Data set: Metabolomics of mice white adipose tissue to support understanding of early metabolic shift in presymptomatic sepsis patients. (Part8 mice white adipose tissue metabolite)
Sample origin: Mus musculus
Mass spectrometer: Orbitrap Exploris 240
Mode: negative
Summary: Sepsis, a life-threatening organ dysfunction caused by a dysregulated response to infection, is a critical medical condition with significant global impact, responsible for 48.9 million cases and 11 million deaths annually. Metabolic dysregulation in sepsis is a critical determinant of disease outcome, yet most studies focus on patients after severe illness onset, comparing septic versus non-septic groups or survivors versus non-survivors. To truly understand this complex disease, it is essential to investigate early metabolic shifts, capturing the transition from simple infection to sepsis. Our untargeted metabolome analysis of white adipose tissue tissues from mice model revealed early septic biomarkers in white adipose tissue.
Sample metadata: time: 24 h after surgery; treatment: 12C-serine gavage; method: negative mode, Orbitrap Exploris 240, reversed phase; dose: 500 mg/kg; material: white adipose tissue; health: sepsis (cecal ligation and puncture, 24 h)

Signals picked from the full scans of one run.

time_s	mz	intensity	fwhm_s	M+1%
577	284.878	3.4e4	4	-
577	201.866	3.1e4	5	-
577	251.914	3.0e4	14	-
577	157.863	2.6e4	9	-
577	667.062	2.6e4	5	-
577	498.785	5.9e4	36	-
577	705.410	4.6e4	3	-
577	410.162	4.1e4	3	-
577	308.864	3.9e4	14	-
577	330.827	3.8e4	9	-
577	333.865	3.4e4	12	-
577	136.906	2.7e4	7	-
578	132.923	4.0e4	15	-
578	673.742	3.1e4	7	-
579	176.949	3.4e4	18	-
579	306.908	3.1e4	9	-
579	260.902	2.7e4	7	-
579	778.712	2.7e4	12	-
579	102.934	7.3e4	5	-
579	530.792	3.5e4	16	-
579	744.784	3.5e4	8	-
579	146.884	3.4e4	20	-
579	557.871	2.9e4	7	-
579	171.947	2.9e4	6	-
580	250.884	4.7e4	15	-
580	602.765	2.8e4	7	-
580	407.879	2.7e4	5	-
581	474.192	4.5e4	29	-
581	365.884	3.5e4	3	-
581	164.895	3.4e4	5	-
581	202.929	3.2e4	12	-
581	446.088	7.3e4	3	-
581	436.060	5.4e4	3	-
581	403.849	3.7e4	19	-
581	507.876	3.6e4	18	-
581	579.813	3.3e4	9	-
581	204.897	3.3e4	4	-
581	262.858	3.1e4	7	-
581	611.717	2.9e4	6	-
582	464.803	5.1e4	89	-
582	557.813	3.6e4	20	-
582	357.922	3.0e4	10	-
583	223.901	1.1e5	6	-
583	221.843	3.5e4	20	-
583	187.098	3.5e4	15	-
583	404.955	3.4e4	12	-
583	538.801	3.8e4	22	-
583	347.841	3.3e4	22	-
583	608.735	3.1e4	11	-
584	141.936	3.4e4	12	-
585	171.947	3.0e4	3	-
585	219.950	8.7e4	7	-
585	660.824	5.6e4	82	-
585	538.826	4.0e4	12	-
585	748.724	3.8e4	11	-
585	464.879	3.6e4	7	-
585	216.870	3.5e4	16	-
585	522.776	3.0e4	11	-
586	102.934	8.6e4	15	-
586	327.906	3.3e4	30	-
586	309.174	3.2e4	16	-
586	305.910	2.9e4	7	-
587	594.838	3.4e4	14	-
587	466.797	3.2e4	10	-
587	263.866	4.6e4	78	-
587	276.896	4.0e4	15	-
587	330.827	3.6e4	14	-
587	363.883	3.5e4	9	-
587	517.779	3.2e4	8	-
587	417.891	2.7e4	5	-
588	541.824	4.1e4	17	-
588	343.893	3.8e4	22	-
588	402.851	3.1e4	8	-
588	756.740	3.1e4	21	-
588	672.780	3.8e4	26	-
588	256.921	3.5e4	3	-
588	192.890	3.5e4	7	-
588	214.926	3.2e4	23	-
588	220.945	3.2e4	7	-
588	355.849	3.1e4	31	-
588	324.846	2.7e4	8	-
589	407.879	3.4e4	11	-
589	483.792	2.9e4	3	-
589	236.920	2.9e4	17	-
589	260.981	2.7e4	3	-
590	219.951	9.4e4	6	-
590	519.778	4.3e4	66	-
590	248.922	3.7e4	21	-
590	463.890	3.7e4	18	-
590	394.817	3.5e4	16	-
590	294.880	4.7e4	89	-
590	147.942	3.6e4	9	-
590	152.978	2.8e4	5	-
591	223.901	9.7e4	11	-
591	793.690	4.7e4	24	-
591	353.212	4.2e4	3	-
591	576.862	3.6e4	41	-
591	89.941	3.5e4	10	-
591	271.874	3.4e4	17	-
591	690.748	3.3e4	7	-
591	740.766	3.2e4	5	-
591	261.881	2.9e4	9	-
592	309.857	5.0e4	41	-
592	426.829	4.7e4	13	-
592	133.904	4.2e4	177	-
592	365.884	3.2e4	5	-
592	557.871	2.8e4	12	-
592	320.833	3.2e4	16	-
592	284.877	2.9e4	6	-
592	154.974	2.8e4	9	-
593	219.951	8.4e4	4	-
593	204.018	6.1e4	70	-
593	102.957	3.7e4	24	-
593	130.984	2.7e4	6	-
593	328.891	2.7e4	7	-
594	754.739	6.0e4	47	-
594	176.949	3.5e4	13	-
594	312.837	3.3e4	7	-
594	325.907	3.2e4	22	-
594	191.946	3.2e4	5	-
594	228.897	3.1e4	9	-
594	189.940	3.3e4	4	-
594	166.994	2.8e4	13	-
595	608.735	3.1e4	5	-
595	187.097	3.1e4	5	-
596	145.923	8.1e4	3	-
596	127.942	5.0e4	52	-
596	165.844	4.5e4	114	-
596	241.914	4.0e4	13	-
596	302.874	4.0e4	39	-
596	147.947	3.9e4	14	-
596	223.951	3.9e4	10	-
596	83.931	3.7e4	16	-
596	131.944	3.3e4	12	-
596	588.820	3.2e4	6	-
596	223.901	1.2e5	9	-
596	219.950	1.0e5	8	-
596	181.907	4.0e4	9	-
596	174.926	3.8e4	28	-
596	522.777	3.4e4	8	-
596	384.874	3.3e4	5	-
596	146.884	2.9e4	3	-
597	204.897	3.7e4	19	-
597	321.872	3.3e4	35	-
597	579.813	3.3e4	8	-
597	678.797	3.0e4	9	-
598	452.923	4.2e4	95	-
598	392.894	2.7e4	6	-
598	538.826	4.2e4	13	-
598	262.858	3.1e4	9	-
598	171.947	3.1e4	9	-
598	290.890	2.7e4	14	-
599	102.934	7.9e4	7	-
599	233.890	5.1e4	31	-
599	619.017	4.9e4	3	-
599	343.893	4.1e4	30	-
599	187.873	3.9e4	9	-
599	518.831	3.6e4	34	-
599	556.720	3.5e4	5	-
600	274.960	4.0e4	8	-
600	333.865	3.3e4	14	-
600	256.921	3.1e4	12	-
600	199.894	2.7e4	3	-
600	482.811	3.0e4	10	-
600	236.920	2.9e4	9	-
601	544.819	4.5e4	38	-
601	309.857	3.9e4	12	-
601	337.876	3.4e4	7	-
601	164.895	3.3e4	5	-
602	209.919	5.0e4	7	-
602	481.793	3.1e4	5	-
602	330.899	3.0e4	7	-
602	485.131	5.2e4	9	-
602	414.851	4.0e4	44	-
602	621.106	3.7e4	4	-
602	145.925	3.4e4	13	-
602	602.765	3.3e4	13	-
602	158.893	3.0e4	7	-
602	507.876	2.9e4	5	-
602	367.877	2.9e4	7	-
603	407.187	1.4e5	5	25
603	341.076	7.2e4	3	-
603	390.098	5.3e4	3	-
603	380.069	5.0e4	3	-
603	318.070	4.9e4	3	-
603	424.178	4.7e4	6	-
603	264.889	3.6e4	6	-
603	689.095	3.6e4	5	-
603	451.808	3.3e4	9	-
603	189.940	2.9e4	18	-
603	679.705	2.9e4	5	-
604	475.175	5.4e4	9	-
604	370.041	4.8e4	3	-
604	318.798	4.8e4	95	-
604	553.118	4.6e4	10	-
604	376.119	4.1e4	3	-
604	517.779	3.8e4	18	-
604	468.816	3.6e4	13	-
604	324.908	3.6e4	26	-
604	624.707	3.5e4	22	-
